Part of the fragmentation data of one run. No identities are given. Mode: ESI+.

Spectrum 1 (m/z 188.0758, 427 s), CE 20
- Vs > 50 %: 146.0651,118.0704

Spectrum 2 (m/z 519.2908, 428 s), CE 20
- W ≤ 5 %: 86.0994
- M 5–20 %: 287.2420,504.3513,361.2773,173.0259,459.2607,98.9871
- Vs > 50 %: 184.0782,104.1107

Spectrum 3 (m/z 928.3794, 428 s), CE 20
- S 20–50 %: 497.3509
- Vs > 50 %: 496.3479

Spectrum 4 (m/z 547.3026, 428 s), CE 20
- S 20–50 %: 544.3510
- Vs > 50 %: 137.0500,184.0775,104.1112,545.3485

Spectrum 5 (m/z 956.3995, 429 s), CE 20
- W ≤ 5 %: 526.3832
- M 5–20 %: 497.3515,523.3666,520.3489
- S 20–50 %: 522.3644,525.3838
- Vs > 50 %: 524.3792,496.3473

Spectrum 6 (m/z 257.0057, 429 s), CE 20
- Vs > 50 %: 121.0330

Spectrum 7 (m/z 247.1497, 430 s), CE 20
- M 5–20 %: 189.0789,170.0643,147.0677,143.0772
- S 20–50 %: 144.0850,118.0689
- Vs > 50 %: 188.0758,146.0644

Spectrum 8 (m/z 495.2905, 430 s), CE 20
- M 5–20 %: 478.3382,185.0817
- Vs > 50 %: 184.0782,104.1105

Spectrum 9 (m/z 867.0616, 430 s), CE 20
- M 5–20 %: 259.0019,437.0329,436.0403
- S 20–50 %: 434.0400,257.0053
- Vs > 50 %: 433.0378,435.0369

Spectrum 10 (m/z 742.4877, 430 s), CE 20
- S 20–50 %: 742.4882,497.3473
- Vs > 50 %: 496.3481

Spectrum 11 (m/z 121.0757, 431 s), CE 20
- Vs > 50 %: 79.0528

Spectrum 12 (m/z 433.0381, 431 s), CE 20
- W ≤ 5 %: 260.0040
- M 5–20 %: 433.0383,258.0072
- Vs > 50 %: 257.0044,259.0017

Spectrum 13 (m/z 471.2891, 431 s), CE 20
- W ≤ 5 %: 469.3216,85.1039,71.0892
- M 5–20 %: 394.2503,314.2839,239.2425,173.0264,95.0889,311.2643,98.9882,391.2330
- Vs > 50 %: 393.2470,313.2805,155.0152

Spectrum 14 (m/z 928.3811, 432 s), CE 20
- S 20–50 %: 497.3503
- Vs > 50 %: 496.3470

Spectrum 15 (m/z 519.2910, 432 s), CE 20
- W ≤ 5 %: 441.2482,86.0996
- M 5–20 %: 361.2804,287.2437,459.2608,504.3535,98.9878,173.0255,269.2327
- Vs > 50 %: 184.0783,104.1105

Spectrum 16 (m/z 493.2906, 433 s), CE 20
- M 5–20 %: 478.3363
- Vs > 50 %: 184.0782,104.1105

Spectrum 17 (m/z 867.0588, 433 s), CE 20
- M 5–20 %: 259.0029,436.0407,867.0594
- S 20–50 %: 257.0039,434.0406
- Vs > 50 %: 433.0379,435.0361

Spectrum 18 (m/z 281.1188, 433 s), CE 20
- Vs > 50 %: 130.0535,107.0529

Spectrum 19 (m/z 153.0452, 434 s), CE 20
- Vs > 50 %: 110.0392

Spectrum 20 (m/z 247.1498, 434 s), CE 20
- W ≤ 5 %: 143.0777
- M 5–20 %: 189.0779,147.0676,170.0648
- S 20–50 %: 118.0689,144.0847
- Vs > 50 %: 188.0755,146.0645

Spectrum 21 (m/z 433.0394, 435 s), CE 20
- M 5–20 %: 433.0391,258.0078,260.0035
- Vs > 50 %: 257.0043,259.0016

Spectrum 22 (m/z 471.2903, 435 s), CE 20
- W ≤ 5 %: 85.1038,315.2832,411.2563,123.1200
- M 5–20 %: 394.2502,314.2831,239.2420,311.2649,98.9879,173.0248,391.2361,71.0885,95.0883
- Vs > 50 %: 393.2466,313.2803,155.0149

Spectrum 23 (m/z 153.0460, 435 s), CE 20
- Vs > 50 %: 153.0457,110.0391

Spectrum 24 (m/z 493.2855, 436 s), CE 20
- M 5–20 %: 478.3366
- Vs > 50 %: 184.0782,104.1105

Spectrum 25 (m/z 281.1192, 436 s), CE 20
- Vs > 50 %: 130.0544,107.0520

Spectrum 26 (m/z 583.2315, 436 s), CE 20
- Vs > 50 %: 583.2310

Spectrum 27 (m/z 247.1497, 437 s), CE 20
- W ≤ 5 %: 247.1487
- M 5–20 %: 189.0787,147.0674,170.0642,143.0773
- S 20–50 %: 144.0847,118.0689
- Vs > 50 %: 188.0755,146.0643

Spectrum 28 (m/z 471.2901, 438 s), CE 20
- W ≤ 5 %: 391.2307,240.2463
- M 5–20 %: 98.9877,239.2421,311.2636,95.0898,173.0263,109.1049,469.3210
- S 20–50 %: 155.0146,314.2832,394.2498
- Vs > 50 %: 313.2804,393.2466

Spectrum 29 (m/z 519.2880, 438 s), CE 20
- M 5–20 %: 287.2429,361.2783,504.3531,459.2567
- Vs > 50 %: 184.0780,104.1106

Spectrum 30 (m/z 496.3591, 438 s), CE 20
- W ≤ 5 %: 105.1139
- M 5–20 %: 478.3386,185.0818
- Vs > 50 %: 184.0785,104.1106

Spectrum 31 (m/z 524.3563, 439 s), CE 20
- M 5–20 %: 185.0819,506.3672,105.1136
- S 20–50 %: 522.3628
- Vs > 50 %: 184.0783,104.1105

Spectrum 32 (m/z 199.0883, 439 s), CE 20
- Vs > 50 %: 181.0758,157.0770,124.0534

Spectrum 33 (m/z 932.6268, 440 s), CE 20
- W ≤ 5 %: 525.3796
- M 5–20 %: 524.3791,522.3626,498.3538
- S 20–50 %: 497.3521
- Vs > 50 %: 496.3473

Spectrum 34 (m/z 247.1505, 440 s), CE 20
- W ≤ 5 %: 247.1501,142.0701,145.0895
- M 5–20 %: 189.0792,147.0681,170.0645,143.0764
- S 20–50 %: 118.0691,144.0852
- Vs > 50 %: 188.0757,146.0643

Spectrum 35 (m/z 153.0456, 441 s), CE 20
- Vs > 50 %: 110.0390,153.0448

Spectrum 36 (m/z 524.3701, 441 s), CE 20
- W ≤ 5 %: 185.0809,86.0995,105.1139
- M 5–20 %: 506.3690
- S 20–50 %: 522.3634
- Vs > 50 %: 184.0781,104.1103

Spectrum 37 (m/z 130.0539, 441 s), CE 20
- S 20–50 %: 73.0676,86.0629
- Vs > 50 %: 84.0477

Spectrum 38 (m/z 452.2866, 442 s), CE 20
- M 5–20 %: 98.9874,173.0251,265.2561,340.2958,418.2520,95.0894,109.1056,97.1040
- S 20–50 %: 263.2416,338.2831,420.2648
- Vs > 50 %: 337.2802,155.0147,339.2948,419.2629,417.2451

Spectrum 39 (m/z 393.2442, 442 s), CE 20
- Vs > 50 %: 155.0148,198.0634

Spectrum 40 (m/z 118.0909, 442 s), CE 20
- Vs > 50 %: 118.0901

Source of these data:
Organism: Homo sapiens
Acquired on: Bruker Impact II QqTOF
Study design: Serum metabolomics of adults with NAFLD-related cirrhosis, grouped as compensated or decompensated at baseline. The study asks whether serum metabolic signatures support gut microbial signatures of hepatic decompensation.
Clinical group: compensated NAFLD-related cirrhosis
Material: serum
Method: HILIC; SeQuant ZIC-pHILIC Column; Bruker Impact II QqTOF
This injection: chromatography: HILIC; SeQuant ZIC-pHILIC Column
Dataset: Cirrhosis-related metabolomics study
